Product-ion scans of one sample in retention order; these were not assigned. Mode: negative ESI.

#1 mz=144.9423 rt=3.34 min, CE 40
#m/z,intensity
56.2496,6884
59.9184,9335
61.6963,8808
70.8052,7758
81.8525,9442
98.7281,9999
108.5359,9184
128.1246,8007
142.2144,8608

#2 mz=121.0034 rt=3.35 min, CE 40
#m/z,intensity
62.3768,9999
62.7590,8039
68.8995,7274
73.7157,7721
87.1722,8474
89.1618,8072
89.9079,7436
93.5060,7527

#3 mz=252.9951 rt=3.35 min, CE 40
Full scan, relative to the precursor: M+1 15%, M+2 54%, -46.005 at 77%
#m/z,intensity
163.0014,8515
175.0629,4538
206.9930,9999
252.9979,3913

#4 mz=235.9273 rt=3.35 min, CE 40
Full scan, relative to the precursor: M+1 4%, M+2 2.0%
#m/z,intensity
115.0034,3935
120.9966,9999
132.9900,3659
151.0517,3322

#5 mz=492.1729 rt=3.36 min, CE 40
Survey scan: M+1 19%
#m/z,intensity
94.9224,3950
150.0568,9999
205.2438,4445
213.7805,7721
301.0024,4312
301.8500,4139

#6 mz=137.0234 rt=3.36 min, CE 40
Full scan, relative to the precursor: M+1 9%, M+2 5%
#m/z,intensity
62.4330,4497
62.4359,9999
75.1507,4858
88.4544,4294

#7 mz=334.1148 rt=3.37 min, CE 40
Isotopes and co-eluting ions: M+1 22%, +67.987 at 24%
#m/z,intensity
59.8492,3369
60.3204,3830
80.9829,3750
82.6113,4589
87.2354,3706
112.0401,7299
215.3606,5444
215.4234,8217
221.5034,6459
221.5250,9999
243.9246,3711
247.6409,4123

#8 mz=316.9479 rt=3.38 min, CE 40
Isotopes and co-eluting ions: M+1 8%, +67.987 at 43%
#m/z,intensity
70.0947,1427
76.9224,1835
89.0238,2152
112.9844,9999
136.9100,2175
150.1805,1534
300.9736,1930
301.0058,3537

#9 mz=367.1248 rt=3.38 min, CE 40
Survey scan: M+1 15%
#m/z,intensity
217.8539,9999
217.8796,2021
300.9737,1798
301.0065,2907

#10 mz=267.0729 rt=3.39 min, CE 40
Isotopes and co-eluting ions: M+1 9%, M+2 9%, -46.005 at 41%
#m/z,intensity
134.0469,4052
135.0303,9999
135.0510,3235
142.9466,2734
151.0264,4943
267.0765,7890

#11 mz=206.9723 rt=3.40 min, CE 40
#m/z,intensity
73.0291,467
75.0019,1152
92.9956,435
118.9920,6523
161.0449,1560
162.9821,9999
177.0202,321
206.9719,4431

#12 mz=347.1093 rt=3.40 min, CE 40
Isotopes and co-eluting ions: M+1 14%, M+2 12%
#m/z,intensity
53.0468,2203
129.0851,2783
172.0621,5234
215.1840,2881
215.2216,3908
329.1397,2602
347.1134,9999

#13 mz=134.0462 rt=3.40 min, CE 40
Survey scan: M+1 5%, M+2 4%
#m/z,intensity
54.2333,7821
57.7796,7470
61.1427,6489
61.6760,6430
68.0032,6635
69.0865,6991
134.0479,9999

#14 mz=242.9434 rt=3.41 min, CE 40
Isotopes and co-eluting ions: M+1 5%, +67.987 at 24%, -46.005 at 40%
#m/z,intensity
50.9542,318
74.0740,350
74.9287,382
87.0084,516
118.9651,1859
146.9601,8066
174.9554,9999

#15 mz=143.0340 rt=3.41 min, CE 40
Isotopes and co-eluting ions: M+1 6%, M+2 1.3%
#m/z,intensity
62.3770,9999
68.6496,6327

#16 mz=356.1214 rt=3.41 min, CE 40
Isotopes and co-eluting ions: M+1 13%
#m/z,intensity
50.9158,1816
89.0231,9999
218.0491,6874
218.0752,6655
221.2684,1861
300.9961,3208

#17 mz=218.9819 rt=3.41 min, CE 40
#m/z,intensity
89.0241,6513
116.0146,2138
135.0062,5248
151.0025,3005
154.9482,6044
157.0782,9999
161.0468,2634
172.9594,4826
172.9776,3786
190.9894,6684

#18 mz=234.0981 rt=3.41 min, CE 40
#m/z,intensity
50.9042,2178
51.9487,2385
101.9247,3169
116.9500,2090
158.0829,3134
219.1425,8383
219.1680,5502
234.1017,9999

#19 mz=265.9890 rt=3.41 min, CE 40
#m/z,intensity
107.0365,323
133.0159,527
134.0462,9999
150.0412,1794
219.8442,1391
219.9860,755
237.9966,386

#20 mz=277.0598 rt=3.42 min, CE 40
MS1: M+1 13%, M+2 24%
#m/z,intensity
55.0091,1782
187.0263,3034
212.9659,1949
219.2386,9999
249.0274,1770

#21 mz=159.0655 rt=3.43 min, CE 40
#m/z,intensity
68.9945,498
70.9978,538
73.0288,384
86.9926,1148
92.9954,334
99.0084,355
102.9876,2881
114.9876,888
129.0184,402
130.9826,9999
159.0672,313

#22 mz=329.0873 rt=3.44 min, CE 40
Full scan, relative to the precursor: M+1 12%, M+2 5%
#m/z,intensity
59.0131,4975
61.9876,9848
75.0237,2519
101.0243,3508
119.0349,3095
167.0368,3532
198.9375,4831
272.8274,2907
301.0056,3540
329.0922,9999

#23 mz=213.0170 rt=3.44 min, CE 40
#m/z,intensity
87.0081,9999
95.0255,4362
111.0194,5585
114.0557,9877
144.9916,8276
150.9156,9184
173.0959,4606

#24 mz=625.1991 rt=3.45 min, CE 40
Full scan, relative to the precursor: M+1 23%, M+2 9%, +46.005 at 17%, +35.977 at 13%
#m/z,intensity
137.9722,6093
210.9616,7636
218.2137,7714
300.9843,9999
351.8988,6786
354.0129,6899

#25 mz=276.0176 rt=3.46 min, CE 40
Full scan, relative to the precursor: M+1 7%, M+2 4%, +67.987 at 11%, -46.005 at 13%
#m/z,intensity
54.0313,440
102.9484,1349
103.9199,1371
130.0875,878
160.1740,451
181.8985,738
184.0067,694
186.0215,9999
194.9133,484
204.0343,942
215.7888,5180
230.0152,1546
232.0302,1716
248.0226,4480
276.0201,643

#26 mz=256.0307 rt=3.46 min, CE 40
#m/z,intensity
52.1310,926
62.3913,1251
98.6284,871
101.5985,825
114.9515,1069
215.6807,9999
219.8454,6625
256.0333,2175

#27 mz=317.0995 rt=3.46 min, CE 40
#m/z,intensity
89.0235,2575
112.9848,9999
180.9720,1712
301.0016,2934

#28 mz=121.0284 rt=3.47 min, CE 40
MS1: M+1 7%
#m/z,intensity
56.5024,580
60.9781,518
62.0754,539
62.3566,646
72.2757,573
82.5139,623
121.0284,9999

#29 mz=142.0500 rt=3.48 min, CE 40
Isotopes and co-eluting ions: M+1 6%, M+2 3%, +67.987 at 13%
#m/z,intensity
59.5371,5932
62.3835,9999
75.1417,7367
89.1161,7680
97.4710,6523
121.6164,6528

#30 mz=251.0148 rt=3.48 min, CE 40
#m/z,intensity
59.0130,4008
59.0264,2676
121.0270,4309
137.0221,3613
183.0293,9999
194.9265,3110

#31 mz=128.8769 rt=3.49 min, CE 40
#m/z,intensity
56.9537,9008
57.4972,9999
82.0404,9257
98.7337,9765

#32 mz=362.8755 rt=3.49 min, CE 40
#m/z,intensity
59.0128,1284
106.9607,923
199.0511,1006
216.2061,9999
295.1026,4858
300.9728,1627
301.0071,2126

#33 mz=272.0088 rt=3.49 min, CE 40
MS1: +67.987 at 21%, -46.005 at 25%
#m/z,intensity
100.0401,2800
141.0025,2076
198.0102,2440
226.0064,9999
254.9303,2095

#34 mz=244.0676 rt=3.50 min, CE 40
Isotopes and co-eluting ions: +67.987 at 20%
#m/z,intensity
130.0877,5273
175.9613,2622
193.9546,2257
216.0756,8603
244.0671,9999

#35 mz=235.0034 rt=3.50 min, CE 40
#m/z,intensity
148.0411,9999
166.9251,9552
167.1555,8857

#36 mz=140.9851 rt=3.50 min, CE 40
#m/z,intensity
55.9456,9940
57.5942,8969
59.3055,7997
60.0538,9999
78.4135,8617
92.1204,8139
97.5616,9784

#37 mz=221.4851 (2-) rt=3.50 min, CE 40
#m/z,intensity
51.9786,1379
56.9377,1518
58.0119,1321
68.0483,1498
71.0133,1544
85.0284,1843
153.0529,1678
171.5705,1561
174.9198,4760
192.9283,9999
202.9165,2097
206.0251,1999
217.9649,1732
298.9189,1665
300.9716,1675
301.0033,1991
341.4927,1587
377.5420,1540

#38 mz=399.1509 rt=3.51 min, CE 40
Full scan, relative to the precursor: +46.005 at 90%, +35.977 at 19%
#m/z,intensity
223.2421,5893
237.0987,9999
300.9905,8422
302.7128,7060
399.1559,8158

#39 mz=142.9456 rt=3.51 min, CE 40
#m/z,intensity
52.1824,8383
52.3996,8427
91.1664,9999
129.1372,9135

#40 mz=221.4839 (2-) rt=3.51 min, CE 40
#m/z,intensity
56.2491,1487
71.0130,1492
74.3893,1621
81.9828,1637
92.9954,3276
127.0199,1546
130.4438,1731
174.9201,5375
192.9283,9999
193.9309,2278
199.1999,1732
202.9140,1798
206.0241,1905
261.2384,1767
300.9860,2275
311.0586,1841
356.9198,2174
385.6914,1749

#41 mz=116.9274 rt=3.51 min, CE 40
#m/z,intensity
56.6413,1784
79.6419,1695
87.1295,1710
97.6060,2088
116.9276,9999

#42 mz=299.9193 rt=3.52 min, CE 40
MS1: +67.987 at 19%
#m/z,intensity
72.0544,4982
94.0853,5639
101.0866,4902
215.9826,9999
231.9324,6489

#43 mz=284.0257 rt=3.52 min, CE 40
#m/z,intensity
98.9560,3525
114.9517,5151
142.9472,5663
256.0304,9999

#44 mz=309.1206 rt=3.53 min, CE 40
#m/z,intensity
104.9541,2885
146.0825,4170
300.9904,3462
309.1205,9999

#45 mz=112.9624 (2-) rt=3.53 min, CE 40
#m/z,intensity
55.8094,1037
61.2656,1080
63.6630,1071
97.2350,1119
99.4776,1081
131.3275,1285
144.6581,1312
151.9851,1503
208.6901,1368
214.4294,9999
214.4556,5673

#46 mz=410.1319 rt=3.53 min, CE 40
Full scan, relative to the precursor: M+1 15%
#m/z,intensity
75.0683,784
136.9836,794
143.0349,818
187.0226,772
214.8841,9999
300.9887,3029

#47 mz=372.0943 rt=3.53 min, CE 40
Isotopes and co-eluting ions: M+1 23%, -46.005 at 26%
#m/z,intensity
207.0279,1568
215.1140,4890
215.1407,9999
300.9790,3737
312.9732,1424
316.2129,1178
372.0978,1457

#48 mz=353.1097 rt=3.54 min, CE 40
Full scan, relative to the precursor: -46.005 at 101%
#m/z,intensity
72.9985,6181
129.9207,5663
154.9312,5336
193.2271,5829
215.0664,6264
215.1133,9999
300.9764,9379
306.3195,5595

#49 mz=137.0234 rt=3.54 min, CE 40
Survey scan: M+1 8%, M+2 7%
#m/z,intensity
58.7556,5903
62.3840,9999
91.6972,6000

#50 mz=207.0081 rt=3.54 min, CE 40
#m/z,intensity
73.0286,350
75.0020,1311
92.9952,374
118.9919,6445
139.0009,360
161.0445,1522
162.9821,9999
163.0269,445
192.0441,319
207.0116,350

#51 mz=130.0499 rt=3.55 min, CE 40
#m/z,intensity
56.2846,7236
62.3956,9999
77.5132,5551
88.3206,5898
96.9855,6293

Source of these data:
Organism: Triticum aestivum
MS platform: Thermo Q Exactive HF-X Orbitrap
Method: negative polarity, C18
Strain: Zhengmai 7698
Material: grain
Extract: 80% methanol
Run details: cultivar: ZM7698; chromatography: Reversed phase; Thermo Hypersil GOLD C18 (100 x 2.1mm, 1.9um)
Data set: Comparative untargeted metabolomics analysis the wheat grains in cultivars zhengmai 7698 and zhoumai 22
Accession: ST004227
